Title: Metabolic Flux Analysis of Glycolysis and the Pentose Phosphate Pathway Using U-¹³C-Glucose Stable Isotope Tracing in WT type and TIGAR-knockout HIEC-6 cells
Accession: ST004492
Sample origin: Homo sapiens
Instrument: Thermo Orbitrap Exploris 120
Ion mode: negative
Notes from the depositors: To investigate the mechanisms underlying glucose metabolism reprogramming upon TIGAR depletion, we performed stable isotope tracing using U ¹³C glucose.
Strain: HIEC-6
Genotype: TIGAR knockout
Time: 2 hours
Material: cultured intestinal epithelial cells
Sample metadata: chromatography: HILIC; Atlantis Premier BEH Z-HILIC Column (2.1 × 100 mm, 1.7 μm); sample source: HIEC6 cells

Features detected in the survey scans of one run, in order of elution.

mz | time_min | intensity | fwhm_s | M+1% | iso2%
171.1027 | 0.58 | 2.4e5 | 5 | - | -
234.9758 | 0.58 | 1.3e6 | 6 | - | -
117.9287 | 0.58 | 9.7e5 | 2 | - | -
236.9528 | 0.58 | 1.7e5 | 13 | - | -
85.0043 | 0.59 | 2.7e5 | 26 | - | -
112.9856 | 0.60 | 7.1e5 | 3 | - | -
161.9136 | 0.61 | 2.4e5 | 7 | - | -
195.9058 | 0.61 | 3.5e5 | 18 | - | -
118.9269 | 0.61 | 2.5e5 | 1 | - | -
165.8373 | 0.63 | 7.3e5 | 4 | - | -
146.9660 | 0.64 | 2.6e5 | 5 | - | -
146.8634 | 0.64 | 1.9e5 | 5 | - | -
144.8664 | 0.65 | 2.8e5 | 5 | - | -
117.9287 | 0.65 | 1.1e6 | 11 | - | -
165.8373 | 0.66 | 6.9e5 | 2 | - | -
114.9341 | 0.67 | 5.0e5 | 4 | - | -
234.9758 | 0.68 | 1.1e6 | 1 | - | -
160.9355 | 0.68 | 1.3e6 | 2 | - | -
163.8403 | 0.68 | 7.8e5 | 8 | - | -
154.9474 | 0.69 | 2.4e5 | 35 | - | -
192.8563 | 0.69 | 1.7e5 | 29 | - | -
235.9737 | 0.70 | 1.7e6 | 6 | - | -
161.9136 | 0.70 | 2.4e5 | 5 | - | -
165.8373 | 0.71 | 7.5e5 | 4 | - | -
85.0043 | 0.71 | 2.5e5 | 5 | - | -
190.8593 | 0.71 | 2.5e5 | 30 | - | -
160.9358 | 0.72 | 1.2e6 | 2 | - | -
238.9128 | 0.72 | 4.2e5 | 51 | - | -
144.8664 | 0.72 | 3.2e5 | 24 | - | -
167.8344 | 0.72 | 2.6e5 | 44 | - | -
146.8634 | 0.73 | 2.2e5 | 26 | - | -
114.9341 | 0.73 | 4.9e5 | 1 | - | -
207.0121 | 0.73 | 4.9e5 | 7 | 14 | 6
234.9758 | 0.74 | 1.1e6 | 4 | - | -
304.9791 | 0.75 | 3.7e5 | 18 | - | -
118.9269 | 0.75 | 2.9e5 | 5 | - | -
119.9470 | 0.77 | 1.8e5 | 7 | - | -
115.0765 | 0.77 | 1.6e5 | 2 | - | -
117.9287 | 0.78 | 9.8e5 | 7 | - | -
163.8403 | 0.78 | 8.1e5 | 3 | - | -
114.9341 | 0.78 | 4.2e5 | 2 | - | -
158.9394 | 0.80 | 1.6e6 | 2 | - | -
73.0295 | 0.80 | 2.6e5 | 11 | - | -
160.9355 | 0.81 | 1.2e6 | 5 | - | -
285.1262 | 0.81 | 1.9e5 | 6 | 20 | -
85.0043 | 0.82 | 2.4e5 | 7 | - | -
114.9341 | 0.83 | 4.3e5 | 4 | - | -
211.9292 | 0.83 | 1.8e5 | 23 | - | -
235.9736 | 0.83 | 1.7e6 | 8 | - | -
234.9758 | 0.83 | 1.1e6 | 7 | - | -
116.9725 | 0.83 | 2.0e5 | 17 | - | -
165.8373 | 0.84 | 7.2e5 | 4 | - | -
233.8973 | 0.87 | 1.5e6 | 1 | 5 | 11
168.9894 | 0.87 | 5.4e5 | 6 | - | -
174.8840 | 0.87 | 3.1e5 | 1 | - | -
189.9075 | 0.87 | 2.7e5 | 2 | - | -
157.9009 | 0.88 | 1.1e6 | 2 | - | -
186.8466 | 0.88 | 9.2e5 | 2 | - | -
188.8437 | 0.88 | 5.9e5 | 2 | - | -
213.8656 | 0.88 | 3.0e5 | 2 | - | -
233.8586 | 0.88 | 2.7e5 | 1 | - | -
236.8718 | 0.88 | 2.4e5 | 1 | - | -
167.8726 | 0.88 | 2.2e5 | 2 | - | -
163.8403 | 0.90 | 6.8e5 | 7 | - | -
114.9341 | 0.90 | 3.7e5 | 3 | - | -
118.9269 | 0.92 | 2.4e5 | 7 | - | -
92.9280 | 0.93 | 2.2e5 | 12 | - | -
166.0509 | 0.93 | 4.0e5 | 1 | - | -
114.9493 | 0.95 | 2.9e5 | 18 | - | -
267.9919 | 0.95 | 2.0e5 | 5 | - | -
114.9341 | 0.95 | 3.9e5 | 1 | - | -
235.9737 | 0.96 | 1.6e6 | 5 | - | -
150.0561 | 0.96 | 1.1e6 | 4 | 10 | -
117.9287 | 0.96 | 9.9e5 | 7 | - | -
166.0509 | 0.96 | 7.5e5 | 2 | - | -
192.0666 | 0.96 | 2.1e5 | 7 | 13 | -
160.9357 | 0.97 | 1.1e6 | 1 | - | -
160.9355 | 0.98 | 1.2e6 | 2 | - | -
166.0510 | 0.98 | 6.4e5 | 3 | 10 | -
141.0169 | 0.99 | 1.0e6 | 13 | - | -
117.9287 | 0.99 | 9.1e5 | 2 | - | -
158.0823 | 0.99 | 3.6e5 | 3 | - | -
234.9758 | 1.00 | 1.1e6 | 1 | - | -
168.9893 | 1.00 | 5.4e5 | 7 | - | -
114.9341 | 1.00 | 4.3e5 | 7 | - | -
119.9470 | 1.00 | 3.3e5 | 11 | - | -
158.0823 | 1.01 | 3.9e5 | 8 | - | -
146.9660 | 1.01 | 3.7e5 | 26 | - | -
132.9002 | 1.01 | 1.8e5 | 8 | - | -
117.9287 | 1.01 | 8.9e5 | 2 | - | -
165.8373 | 1.02 | 6.7e5 | 2 | - | -
163.8403 | 1.02 | 6.5e5 | 7 | - | -
234.9758 | 1.03 | 1.1e6 | 6 | - | -
118.9269 | 1.03 | 2.3e5 | 2 | - | -
117.9287 | 1.04 | 9.0e5 | 3 | - | -
142.9249 | 1.04 | 2.9e5 | 6 | - | -
184.0695 | 1.04 | 2.2e5 | 1 | - | -
101.0608 | 1.05 | 3.4e5 | 2 | - | -
160.9355 | 1.06 | 1.2e6 | 7 | - | -
354.0523 | 1.06 | 2.5e5 | 7 | 12 | -
235.9737 | 1.07 | 1.8e6 | 7 | - | -
194.9058 | 1.07 | 1.8e6 | 10 | - | -
73.0295 | 1.07 | 2.6e5 | 19 | - | -
117.9288 | 1.07 | 8.4e5 | 1 | - | -
142.9249 | 1.07 | 2.8e5 | 4 | - | -
168.9894 | 1.08 | 5.6e5 | 8 | - | -
117.9287 | 1.08 | 8.9e5 | 1 | - | -
241.0249 | 1.08 | 2.0e5 | 4 | - | -
216.8538 | 1.09 | 9.4e5 | 7 | - | -
300.0050 | 1.09 | 3.0e5 | 4 | 13 | -
411.1037 | 1.09 | 2.4e5 | 3 | - | -
433.0856 | 1.09 | 1.9e5 | 3 | - | -
353.0489 | 1.09 | 1.3e6 | 7 | - | -
389.1218 | 1.09 | 5.9e5 | 3 | 21 | -
268.0439 | 1.09 | 5.0e5 | 4 | 9 | -
205.0482 | 1.09 | 4.7e5 | 4 | 12 | -
203.0866 | 1.09 | 3.6e5 | 6 | - | -
322.9841 | 1.09 | 3.4e5 | 4 | 13 | -
303.0253 | 1.09 | 1.9e5 | 3 | - | -
382.0076 | 1.09 | 1.8e5 | 3 | - | -
283.9914 | 1.09 | 1.7e5 | 3 | 25 | -
282.9915 | 1.09 | 1.8e6 | 4 | - | -
287.0513 | 1.09 | 4.8e5 | 5 | 16 | -
264.9810 | 1.09 | 3.2e5 | 4 | - | -
263.0069 | 1.09 | 3.1e5 | 5 | 12 | 27
217.8539 | 1.09 | 2.6e5 | 5 | - | -
275.9605 | 1.09 | 2.2e5 | 4 | - | -
316.8901 | 1.09 | 1.9e5 | 9 | 33 | -
201.0710 | 1.09 | 1.7e5 | 5 | - | -
117.9287 | 1.10 | 9.0e5 | 4 | - | -
101.0608 | 1.10 | 3.8e5 | 3 | 11 | -
235.9737 | 1.10 | 1.7e6 | 2 | - | -
299.0071 | 1.10 | 1.8e5 | 4 | - | -
165.8374 | 1.11 | 6.3e5 | 4 | - | -
211.1340 | 1.11 | 1.7e5 | 51 | - | -
158.9391 | 1.11 | 1.7e6 | 11 | - | -
118.9269 | 1.11 | 2.9e5 | 5 | - | -
132.9002 | 1.11 | 2.3e5 | 20 | - | -
163.8403 | 1.13 | 6.1e5 | 3 | - | -
191.9838 | 1.13 | 2.5e5 | 16 | - | -
165.8373 | 1.13 | 5.8e5 | 6 | - | -
522.2838 | 1.13 | 3.4e5 | 35 | 33 | -
160.9355 | 1.14 | 1.1e6 | 2 | - | -
142.9249 | 1.14 | 2.9e5 | 8 | - | -
621.3053 | 1.14 | 2.1e5 | 34 | - | -
117.9286 | 1.15 | 8.0e5 | 1 | - | -
114.9341 | 1.15 | 3.9e5 | 1 | - | -
114.9493 | 1.15 | 2.6e5 | 4 | - | -
136.8917 | 1.17 | 9.3e5 | 3 | - | -
163.8403 | 1.17 | 5.9e5 | 8 | - | -
99.9258 | 1.17 | 2.2e5 | 31 | - | -
114.9341 | 1.18 | 3.9e5 | 2 | - | -
118.9269 | 1.18 | 2.3e5 | 4 | - | -
117.9287 | 1.18 | 8.6e5 | 4 | - | -
144.8664 | 1.18 | 1.8e5 | 4 | - | -
234.9758 | 1.19 | 1.1e6 | 6 | - | -
134.0472 | 1.19 | 3.7e5 | 3 | - | -
134.0472 | 1.20 | 3.7e5 | 2 | - | -
159.9392 | 1.21 | 4.4e5 | 2 | - | -
117.9287 | 1.22 | 8.5e5 | 4 | - | -
114.9341 | 1.22 | 3.6e5 | 2 | - | -
119.9470 | 1.22 | 3.1e5 | 21 | - | -
141.0171 | 1.22 | 8.8e5 | 2 | - | -
136.8917 | 1.23 | 9.1e5 | 5 | - | -
165.8373 | 1.23 | 4.9e5 | 4 | - | -
114.9341 | 1.23 | 3.7e5 | 1 | - | -
135.0121 | 1.23 | 2.2e5 | 2 | - | -
134.0472 | 1.23 | 2.8e5 | 2 | - | -
159.9392 | 1.24 | 4.4e5 | 21 | - | -
620.2923 | 1.24 | 1.9e5 | 31 | - | -
82.9541 | 1.24 | 8.8e5 | 2 | - | -
84.9512 | 1.24 | 3.2e5 | 2 | - | -
160.9357 | 1.26 | 9.9e5 | 2 | - | -
619.2889 | 1.27 | 5.4e5 | 34 | - | -
600.3239 | 1.27 | 2.4e5 | 31 | - | -
118.9269 | 1.27 | 2.1e5 | 2 | - | -
117.9287 | 1.28 | 8.4e5 | 2 | - | -
114.9341 | 1.28 | 3.6e5 | 2 | - | -
160.9358 | 1.29 | 9.4e5 | 1 | - | -
163.8403 | 1.29 | 4.2e5 | 3 | - | -
597.3046 | 1.30 | 5.1e5 | 32 | - | -
117.9287 | 1.32 | 8.8e5 | 3 | - | -
118.9269 | 1.32 | 2.2e5 | 2 | - | -
599.3204 | 1.32 | 7.0e5 | 37 | - | -
181.0506 | 1.32 | 1.7e5 | 4 | 13 | -
92.9280 | 1.33 | 2.2e5 | 12 | - | -
234.9758 | 1.34 | 1.2e6 | 4 | - | -
114.9341 | 1.34 | 3.7e5 | 3 | - | -
198.0883 | 1.34 | 2.3e5 | 1 | - | -
116.9301 | 1.34 | 1.8e5 | 3 | - | -
598.3080 | 1.34 | 1.6e5 | 27 | - | -
158.9393 | 1.35 | 1.3e6 | 1 | - | -
160.9357 | 1.35 | 9.8e5 | 1 | - | -
136.8919 | 1.35 | 6.8e5 | 2 | - | -
163.8403 | 1.35 | 4.2e5 | 3 | - | -
126.9050 | 1.35 | 1.3e6 | 2 | - | -
226.8303 | 1.35 | 3.4e5 | 2 | - | -
136.8917 | 1.36 | 7.5e5 | 5 | - | -
198.0884 | 1.37 | 3.3e5 | 3 | 10 | -
154.9474 | 1.37 | 2.3e5 | 34 | - | -
160.9357 | 1.37 | 9.3e5 | 1 | - | -
114.9493 | 1.37 | 2.7e5 | 13 | - | -
279.0390 | 1.37 | 2.5e5 | 4 | 11 | 41
117.9287 | 1.38 | 8.4e5 | 4 | - | -
243.0622 | 1.38 | 7.5e5 | 4 | 10 | -
142.9249 | 1.38 | 2.6e5 | 6 | - | -
136.8917 | 1.39 | 7.4e5 | 3 | - | -
163.8403 | 1.39 | 3.3e5 | 6 | - | -
135.0313 | 1.39 | 3.2e5 | 2 | 9 | -
114.9341 | 1.39 | 3.6e5 | 1 | - | -
191.9838 | 1.39 | 2.6e5 | 7 | 12 | -
73.0295 | 1.39 | 2.3e5 | 11 | - | -
194.9058 | 1.40 | 1.6e6 | 3 | - | -
234.9758 | 1.40 | 1.2e6 | 2 | - | -
135.0313 | 1.40 | 3.8e5 | 2 | 7 | -
194.9058 | 1.42 | 1.5e6 | 1 | - | -
234.9758 | 1.42 | 1.2e6 | 1 | - | -
117.9287 | 1.43 | 8.5e5 | 2 | - | -
114.9341 | 1.43 | 3.8e5 | 3 | - | -
136.8917 | 1.44 | 6.8e5 | 3 | - | -
121.0295 | 1.44 | 6.5e5 | 4 | - | -
112.0517 | 1.44 | 2.2e5 | 3 | - | -
158.9391 | 1.45 | 1.4e6 | 3 | - | -
114.9341 | 1.46 | 3.6e5 | 8 | - | -
191.9838 | 1.46 | 2.2e5 | 2 | - | -
158.9391 | 1.46 | 1.5e6 | 7 | - | -
234.9758 | 1.46 | 1.2e6 | 2 | - | -
117.9287 | 1.46 | 8.5e5 | 1 | - | -
135.8948 | 1.46 | 2.8e5 | 8 | - | -
192.0666 | 1.46 | 2.6e5 | 5 | 12 | -
136.8920 | 1.47 | 5.3e5 | 2 | - | -
110.9758 | 1.48 | 1.9e5 | 3 | - | -
160.9357 | 1.50 | 9.0e5 | 2 | - | -
116.9725 | 1.51 | 3.3e5 | 5 | - | -
191.9838 | 1.51 | 2.7e5 | 4 | - | -
92.9280 | 1.51 | 2.3e5 | 9 | - | -
117.9287 | 1.51 | 7.6e5 | 6 | - | -
142.9249 | 1.52 | 2.4e5 | 8 | - | -
234.9915 | 1.52 | 1.8e5 | 3 | - | -
143.9914 | 1.52 | 1.7e5 | 24 | - | -
271.9404 | 1.53 | 2.5e5 | 61 | - | -
141.0169 | 1.53 | 1.3e6 | 12 | - | -
211.9292 | 1.53 | 2.0e5 | 28 | - | -
209.0455 | 1.54 | 5.5e5 | 4 | - | -
118.9269 | 1.54 | 2.0e5 | 4 | - | -
146.9660 | 1.56 | 7.2e5 | 26 | - | -
136.8917 | 1.56 | 5.8e5 | 2 | - | -
114.9493 | 1.56 | 1.8e5 | 2 | - | -
208.1190 | 1.56 | 2.9e5 | 3 | 11 | -
112.0517 | 1.56 | 1.7e5 | 4 | - | -
136.8919 | 1.56 | 5.9e5 | 1 | - | -
191.9838 | 1.56 | 2.7e5 | 7 | - | -
135.8948 | 1.56 | 2.3e5 | 2 | - | -
143.9914 | 1.56 | 2.0e5 | 1 | - | -
144.8664 | 1.57 | 4.1e5 | 1 | - | -
190.8593 | 1.57 | 3.4e5 | 2 | - | -
192.8563 | 1.57 | 1.8e5 | 2 | - | -
171.8853 | 1.58 | 1.6e6 | 3 | - | -
168.9894 | 1.59 | 4.9e5 | 20 | - | -
371.8612 | 1.59 | 2.8e5 | 3 | - | -
456.8388 | 1.59 | 2.4e5 | 3 | - | -
249.8919 | 1.60 | 1.5e6 | 3 | - | -
247.8984 | 1.60 | 8.5e5 | 2 | - | -
161.9136 | 1.60 | 8.0e5 | 5 | - | -
486.8763 | 1.60 | 4.7e5 | 2 | - | -
201.0710 | 1.60 | 4.6e5 | 3 | - | -
587.8277 | 1.60 | 3.1e5 | 2 | - | -
245.8871 | 1.60 | 2.6e5 | 3 | - | -
672.8053 | 1.60 | 2.5e5 | 2 | - | -
225.9266 | 1.60 | 1.5e6 | 2 | - | -
203.0866 | 1.60 | 1.3e6 | 2 | - | -
231.9436 | 1.60 | 9.5e5 | 3 | - | -
401.8986 | 1.60 | 7.7e5 | 2 | - | -
571.8537 | 1.60 | 4.6e5 | 2 | - | -
245.8861 | 1.60 | 3.4e5 | 2 | - | -
502.8503 | 1.60 | 3.4e5 | 3 | - | -
235.8438 | 1.60 | 3.3e5 | 3 | - | -
115.9207 | 1.60 | 2.9e5 | 5 | - | -
656.8316 | 1.60 | 2.4e5 | 2 | - | -
541.8164 | 1.60 | 2.2e5 | 2 | - | -
741.8093 | 1.60 | 2.0e5 | 2 | - | -
199.9017 | 1.61 | 1.4e6 | 3 | 6 | -
201.9061 | 1.61 | 6.1e5 | 3 | - | -
316.9212 | 1.61 | 3.8e5 | 3 | - | -
757.7827 | 1.61 | 2.6e5 | 2 | - | -
417.8726 | 1.61 | 2.4e5 | 3 | - | -
240.9249 | 1.61 | 3.1e5 | 4 | - | -
241.9227 | 1.61 | 2.4e5 | 3 | - | -
120.0316 | 1.61 | 1.9e5 | 20 | - | -
216.8804 | 1.62 | 4.2e5 | 2 | - | -
73.0295 | 1.62 | 3.3e5 | 11 | - | -
217.8782 | 1.62 | 1.0e6 | 4 | - | -
173.8824 | 1.62 | 5.6e5 | 2 | - | -
125.8924 | 1.63 | 4.4e5 | 4 | - | -
219.8753 | 1.63 | 3.6e5 | 4 | - | -
136.8917 | 1.63 | 4.8e5 | 1 | - | -
144.8664 | 1.63 | 4.1e5 | 2 | - | -
190.8593 | 1.63 | 3.3e5 | 1 | - | -
146.8634 | 1.63 | 3.2e5 | 1 | - | -
192.8563 | 1.63 | 2.3e5 | 1 | - | -
134.8947 | 1.64 | 1.6e6 | 2 | - | -
135.8948 | 1.64 | 2.0e5 | 9 | - | -
136.8917 | 1.64 | 5.7e5 | 2 | - | -
85.0043 | 1.64 | 2.7e5 | 44 | - | -
117.9287 | 1.65 | 5.4e5 | 2 | - | -
119.9470 | 1.65 | 3.0e5 | 10 | - | -
165.8373 | 1.65 | 1.7e5 | 3 | - | -
217.0030 | 1.66 | 4.6e5 | 34 | - | -
143.9914 | 1.66 | 2.3e5 | 14 | - | -
191.9838 | 1.66 | 2.9e5 | 2 | - | -
114.9341 | 1.66 | 2.9e5 | 1 | - | -
154.9474 | 1.66 | 2.1e5 | 2 | - | -
129.0193 | 1.66 | 2.0e5 | 2 | 9 | -
117.9287 | 1.67 | 6.6e5 | 1 | - | -
163.8403 | 1.67 | 1.7e5 | 8 | - | -
194.9058 | 1.67 | 1.3e6 | 17 | - | -
136.8917 | 1.67 | 4.6e5 | 3 | - | -
85.0295 | 1.67 | 3.3e5 | 3 | 5 | -
114.9493 | 1.67 | 2.2e5 | 17 | - | -
92.9280 | 1.67 | 1.9e5 | 14 | - | -
234.9758 | 1.68 | 1.5e6 | 12 | - | -
191.9838 | 1.68 | 2.8e5 | 1 | - | -
229.9298 | 1.68 | 2.6e5 | 29 | - | -
271.9404 | 1.69 | 2.4e5 | 29 | - | -
117.9287 | 1.70 | 6.7e5 | 7 | - | -
154.9474 | 1.70 | 2.3e5 | 2 | - | -
136.8917 | 1.71 | 4.2e5 | 3 | - | -
190.0543 | 1.71 | 4.1e5 | 4 | 8 | -
191.9838 | 1.72 | 2.9e5 | 2 | - | -
154.9474 | 1.72 | 2.3e5 | 25 | - | -
114.9341 | 1.75 | 2.9e5 | 3 | - | -
73.0295 | 1.75 | 1.7e5 | 52 | - | -
156.9635 | 1.77 | 2.2e5 | 3 | - | -
116.9725 | 1.78 | 4.0e5 | 3 | - | -
191.9838 | 1.79 | 3.4e5 | 4 | - | -
117.9287 | 1.79 | 5.9e5 | 8 | - | -
151.0262 | 1.80 | 3.3e5 | 3 | 6 | -
217.0030 | 1.81 | 7.5e5 | 9 | - | -
114.9341 | 1.81 | 2.5e5 | 2 | - | -
170.8332 | 1.81 | 2.1e5 | 4 | - | -
191.9838 | 1.82 | 3.7e5 | 2 | - | -
142.9249 | 1.82 | 2.4e5 | 11 | - | -
116.9725 | 1.83 | 4.1e5 | 4 | - | -
160.9355 | 1.84 | 1.0e6 | 12 | - | -
158.9391 | 1.84 | 1.2e6 | 13 | - | -
159.9392 | 1.84 | 4.2e5 | 15 | 5 | -
186.1135 | 1.84 | 3.1e5 | 4 | 11 | -
119.9470 | 1.84 | 1.7e5 | 1 | - | -
168.8362 | 1.84 | 1.6e5 | 9 | - | -
119.9470 | 1.86 | 1.8e5 | 7 | - | -
114.9341 | 1.86 | 2.5e5 | 2 | - | -
160.9355 | 1.87 | 1.2e6 | 2 | - | -
217.0030 | 1.87 | 8.8e5 | 4 | - | -
191.9838 | 1.88 | 4.1e5 | 5 | - | -
136.8919 | 1.88 | 2.3e5 | 1 | - | -
141.0169 | 1.89 | 1.6e6 | 17 | - | -
201.0255 | 1.89 | 4.2e5 | 16 | - | -
85.0043 | 1.89 | 2.5e5 | 7 | - | -
114.9341 | 1.89 | 2.3e5 | 1 | - | -
116.9725 | 1.90 | 4.3e5 | 2 | - | -
192.0440 | 1.90 | 2.0e5 | 4 | - | -
208.0615 | 1.90 | 1.8e5 | 4 | - | -
211.9292 | 1.91 | 2.3e5 | 29 | - | -
143.9914 | 1.91 | 2.2e5 | 3 | - | -
160.9355 | 1.91 | 1.5e6 | 2 | - | -
142.9249 | 1.92 | 4.1e5 | 6 | - | -
190.9860 | 1.93 | 1.7e5 | 12 | - | -
134.8947 | 1.94 | 6.5e5 | 7 | - | -
158.9391 | 1.94 | 1.2e6 | 8 | - | -
117.9287 | 1.94 | 5.0e5 | 2 | - | -
114.9493 | 1.94 | 2.2e5 | 6 | - | -
191.9838 | 1.94 | 4.2e5 | 6 | - | -
142.9249 | 1.95 | 4.4e5 | 2 | - | -
160.9355 | 1.95 | 1.8e6 | 2 | - | -
201.0255 | 1.95 | 4.6e5 | 7 | - | -
117.9288 | 1.96 | 4.2e5 | 2 | - | -
267.0735 | 1.96 | 6.9e5 | 4 | 11 | -
159.9392 | 1.96 | 5.0e5 | 5 | - | -
168.8362 | 1.96 | 2.0e5 | 6 | - | -
217.0030 | 1.99 | 9.7e5 | 8 | - | -
143.9914 | 1.99 | 2.0e5 | 2 | - | -
117.9287 | 2.00 | 4.6e5 | 5 | - | -
217.0030 | 2.02 | 1.0e6 | 2 | - | -
218.9583 | 2.02 | 2.2e5 | 31 | - | -
141.0170 | 2.03 | 1.8e6 | 13 | - | -
143.9914 | 2.03 | 2.1e5 | 3 | - | -
142.9249 | 2.03 | 5.4e5 | 6 | - | -
191.9838 | 2.03 | 3.9e5 | 2 | - | -
168.8362 | 2.03 | 2.6e5 | 4 | - | -
159.9392 | 2.04 | 6.1e5 | 5 | - | -
317.9768 | 2.04 | 1.8e5 | 23 | - | -
255.0978 | 2.05 | 4.8e5 | 4 | 12 | -
217.0030 | 2.06 | 1.0e6 | 2 | - | -
201.0255 | 2.06 | 4.7e5 | 19 | - | -
134.8949 | 2.06 | 4.7e5 | 1 | - | -
182.0128 | 2.06 | 4.0e5 | 3 | - | -
194.9058 | 2.07 | 1.2e6 | 2 | - | -
158.9391 | 2.07 | 1.2e6 | 2 | - | -
142.9249 | 2.07 | 5.5e5 | 1 | - | -
143.9914 | 2.07 | 1.9e5 | 2 | - | -
